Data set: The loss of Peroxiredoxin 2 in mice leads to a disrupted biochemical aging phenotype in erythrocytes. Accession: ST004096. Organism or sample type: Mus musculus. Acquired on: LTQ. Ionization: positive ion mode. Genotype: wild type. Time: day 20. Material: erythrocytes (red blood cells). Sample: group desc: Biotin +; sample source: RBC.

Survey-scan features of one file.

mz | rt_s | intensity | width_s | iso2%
228.1 | 71 | 9.9e3 | 20 | -
223.9 | 72 | 2.6e4 | 10 | -
211.0 | 72 | 1.5e4 | 11 | -
214.1 | 72 | 1.4e4 | 10 | -
364.1 | 72 | 2.3e4 | 6 | -
209.2 | 72 | 2.1e4 | 19 | -
428.1 | 72 | 1.6e4 | 8 | 12
178.1 | 73 | 2.2e4 | 19 | -
744.0 | 73 | 1.8e4 | 4 | 13
175.1 | 73 | 1.6e4 | 11 | -
111.1 | 73 | 1.0e4 | 4 | -
697.1 | 73 | 9.9e3 | 2 | -
471.2 | 74 | 1.2e4 | 2 | -
333.2 | 74 | 4.8e4 | 3 | -
201.0 | 74 | 2.0e4 | 20 | -
529.5 | 74 | 1.4e4 | 3 | -
383.2 | 75 | 6.3e4 | 2 | 10
354.1 | 75 | 1.4e4 | 4 | -
382.1 | 75 | 1.4e4 | 3 | -
209.9 | 76 | 4.9e4 | 7 | -
205.1 | 76 | 3.8e4 | 10 | -
217.1 | 76 | 2.8e4 | 11 | -
247.1 | 76 | 2.0e4 | 2 | -
118.1 | 76 | 1.5e4 | 10 | -
193.0 | 76 | 1.4e4 | 9 | -
352.1 | 76 | 1.8e4 | 3 | -
344.1 | 77 | 4.8e4 | 2 | -
121.1 | 77 | 3.1e4 | 3 | -
160.1 | 77 | 1.8e4 | 4 | -
340.2 | 77 | 1.7e4 | 3 | -
366.1 | 77 | 1.5e4 | 2 | -
199.1 | 77 | 3.9e4 | 11 | -
276.1 | 77 | 3.1e4 | 2 | -
148.1 | 78 | 3.2e4 | 5 | -
144.2 | 78 | 1.5e4 | 19 | -
470.1 | 78 | 4.6e4 | 2 | 11
145.1 | 78 | 3.8e4 | 3 | -
223.0 | 78 | 2.6e4 | 13 | -
235.0 | 78 | 2.2e4 | 3 | -
237.1 | 78 | 1.4e4 | 3 | -
207.1 | 78 | 1.3e4 | 11 | -
238.0 | 78 | 1.2e4 | 3 | -
293.2 | 78 | 9.8e3 | 5 | -
130.1 | 79 | 8.1e4 | 2 | -
138.3 | 79 | 4.5e4 | 3 | -
278.3 | 79 | 2.6e4 | 2 | -
147.1 | 79 | 5.6e4 | 3 | -
394.4 | 79 | 4.3e4 | 3 | -
274.1 | 79 | 3.1e4 | 2 | -
194.1 | 79 | 1.8e4 | 7 | -
146.2 | 79 | 1.5e4 | 11 | -
328.2 | 79 | 1.3e4 | 2 | -
424.2 | 79 | 1.3e4 | 3 | -
198.1 | 80 | 4.7e4 | 15 | -
385.2 | 80 | 1.7e4 | 2 | -
410.1 | 80 | 1.3e4 | 7 | -
246.0 | 80 | 1.8e4 | 3 | -
292.0 | 81 | 5.3e4 | 2 | -
504.9 | 81 | 4.7e4 | 1 | -
397.1 | 81 | 4.2e4 | 5 | -
400.2 | 81 | 3.2e4 | 2 | 17
409.0 | 81 | 2.7e4 | 2 | -
333.4 | 81 | 2.4e4 | 2 | -
382.2 | 81 | 2.0e4 | 2 | -
666.1 | 81 | 2.0e4 | 3 | -
319.2 | 81 | 2.0e4 | 2 | -
362.2 | 81 | 1.9e4 | 2 | -
635.0 | 81 | 1.8e4 | 4 | -
366.1 | 81 | 1.6e4 | 1 | -
335.1 | 81 | 1.6e4 | 2 | -
412.8 | 81 | 1.3e4 | 1 | -
426.2 | 81 | 1.1e4 | 4 | -
507.6 | 81 | 1.0e4 | 2 | -
339.2 | 81 | 9.9e3 | 2 | -
705.3 | 81 | 6.6e4 | 2 | -
503.7 | 81 | 6.2e4 | 2 | -
704.4 | 81 | 4.7e4 | 2 | -
797.4 | 81 | 4.7e4 | 3 | -
639.6 | 81 | 4.6e4 | 2 | -
355.1 | 81 | 4.5e4 | 2 | 24
384.6 | 81 | 2.0e4 | 2 | -
392.3 | 81 | 1.4e4 | 3 | -
826.7 | 81 | 1.3e4 | 2 | -
320.1 | 81 | 3.8e4 | 3 | 18
370.0 | 81 | 2.2e4 | 4 | -
141.1 | 81 | 1.7e4 | 19 | -
337.1 | 81 | 1.7e4 | 3 | -
347.2 | 82 | 2.5e4 | 1 | -
174.1 | 82 | 1.8e4 | 9 | -
256.1 | 82 | 1.2e4 | 17 | -
184.1 | 82 | 2.2e4 | 20 | -
251.1 | 82 | 1.3e4 | 9 | -
411.0 | 83 | 2.2e4 | 11 | -
388.1 | 83 | 6.7e4 | 2 | -
150.1 | 83 | 3.3e4 | 8 | -
380.1 | 83 | 2.8e4 | 2 | -
544.2 | 83 | 1.8e4 | 4 | -
329.3 | 83 | 1.8e4 | 4 | -
411.5 | 84 | 2.8e4 | 11 | -
775.2 | 84 | 1.3e4 | 1 | 23
262.1 | 84 | 1.2e4 | 3 | -
211.0 | 84 | 1.4e4 | 9 | -
394.5 | 85 | 8.2e4 | 4 | -
328.2 | 85 | 2.7e4 | 4 | -
226.1 | 85 | 1.8e4 | 3 | -
134.1 | 85 | 1.5e4 | 8 | -
216.3 | 85 | 1.2e4 | 7 | -
205.1 | 85 | 3.5e4 | 9 | -
232.1 | 85 | 1.7e4 | 4 | -
116.2 | 85 | 1.4e4 | 9 | -
158.2 | 85 | 1.3e4 | 19 | -
410.6 | 85 | 1.0e4 | 4 | -
218.1 | 85 | 3.2e4 | 2 | -
219.1 | 85 | 1.5e4 | 5 | -
366.3 | 85 | 1.1e4 | 2 | -
233.2 | 86 | 1.1e4 | 8 | -
322.1 | 86 | 5.5e4 | 2 | -
244.1 | 86 | 1.0e4 | 8 | -
268.1 | 87 | 1.7e4 | 2 | -
162.1 | 87 | 1.4e4 | 18 | -
193.1 | 87 | 1.2e4 | 8 | -
410.0 | 87 | 1.2e4 | 7 | -
132.1 | 88 | 7.6e4 | 2 | -
225.1 | 88 | 1.1e4 | 7 | -
121.1 | 89 | 4.7e4 | 8 | -
176.1 | 89 | 1.2e4 | 8 | -
183.1 | 89 | 1.8e4 | 8 | -
118.1 | 89 | 1.6e4 | 10 | -
366.2 | 89 | 1.4e4 | 3 | -
412.9 | 90 | 1.5e4 | 2 | -
301.2 | 90 | 1.3e4 | 3 | -
321.2 | 90 | 1.2e4 | 3 | -
283.1 | 90 | 1.1e4 | 7 | -
590.0 | 90 | 1.1e4 | 2 | -
194.5 | 90 | 7.5e4 | 2 | -
157.2 | 90 | 4.4e4 | 3 | -
241.1 | 90 | 2.3e4 | 3 | -
351.1 | 90 | 1.5e4 | 2 | -
322.1 | 90 | 1.1e4 | 3 | -
379.1 | 90 | 1.0e4 | 3 | -
368.0 | 91 | 2.4e4 | 1 | -
401.5 | 91 | 1.3e4 | 3 | -
614.1 | 91 | 1.2e4 | 3 | -
133.2 | 91 | 6.2e4 | 2 | -
402.8 | 91 | 5.7e4 | 2 | -
266.1 | 91 | 2.6e4 | 3 | -
402.1 | 91 | 1.2e4 | 3 | -
265.1 | 91 | 1.2e4 | 3 | -
291.0 | 91 | 1.2e4 | 3 | -
236.0 | 91 | 1.0e4 | 5 | -
262.1 | 91 | 1.9e4 | 2 | -
248.0 | 91 | 1.1e4 | 4 | -
410.5 | 92 | 1.4e4 | 2 | -
805.8 | 92 | 1.1e4 | 3 | -
380.1 | 92 | 1.4e4 | 4 | -
233.0 | 92 | 1.0e4 | 5 | -
811.0 | 93 | 1.7e4 | 2 | -
201.1 | 94 | 1.7e4 | 3 | -
335.1 | 94 | 1.1e4 | 3 | -
146.1 | 94 | 1.5e4 | 19 | -
188.1 | 96 | 1.7e4 | 18 | -
246.1 | 96 | 1.0e4 | 19 | -
411.7 | 97 | 2.8e4 | 3 | -
204.1 | 97 | 2.3e4 | 21 | -
226.1 | 97 | 2.0e4 | 2 | -
209.1 | 97 | 2.2e4 | 21 | -
323.2 | 98 | 7.4e4 | 2 | -
336.9 | 98 | 4.6e4 | 2 | 12
205.1 | 98 | 3.5e4 | 20 | -
645.2 | 98 | 2.2e4 | 1 | -
158.2 | 98 | 1.2e4 | 20 | -
182.1 | 99 | 7.1e4 | 3 | -
352.1 | 100 | 2.3e4 | 2 | -
100.2 | 101 | 7.4e4 | 3 | -
144.1 | 101 | 1.4e4 | 19 | -
256.2 | 101 | 1.0e4 | 19 | -
422.1 | 101 | 1.0e4 | 2 | 27
118.2 | 101 | 1.7e4 | 20 | -
394.5 | 102 | 6.2e4 | 7 | -
101.2 | 102 | 1.7e4 | 20 | -
134.2 | 102 | 4.1e4 | 6 | -
191.1 | 102 | 1.4e4 | 10 | -
117.1 | 102 | 2.5e4 | 4 | -
410.2 | 102 | 1.5e4 | 7 | -
192.0 | 102 | 1.3e4 | 20 | -
411.0 | 103 | 2.3e4 | 8 | -
461.1 | 103 | 1.4e4 | 2 | 21
240.1 | 104 | 2.0e4 | 2 | -
422.2 | 104 | 1.2e4 | 2 | -
180.2 | 104 | 4.3e4 | 20 | -
411.5 | 105 | 3.3e4 | 4 | 11
193.1 | 105 | 1.2e4 | 19 | -
239.1 | 105 | 1.2e4 | 21 | -
417.3 | 105 | 1.3e4 | 14 | -
209.9 | 106 | 4.5e4 | 20 | -
410.5 | 106 | 1.8e4 | 6 | -
376.6 | 106 | 1.1e4 | 2 | -
375.7 | 108 | 2.3e4 | 2 | -
120.2 | 108 | 1.1e4 | 32 | -
805.6 | 108 | 1.0e4 | 8 | -
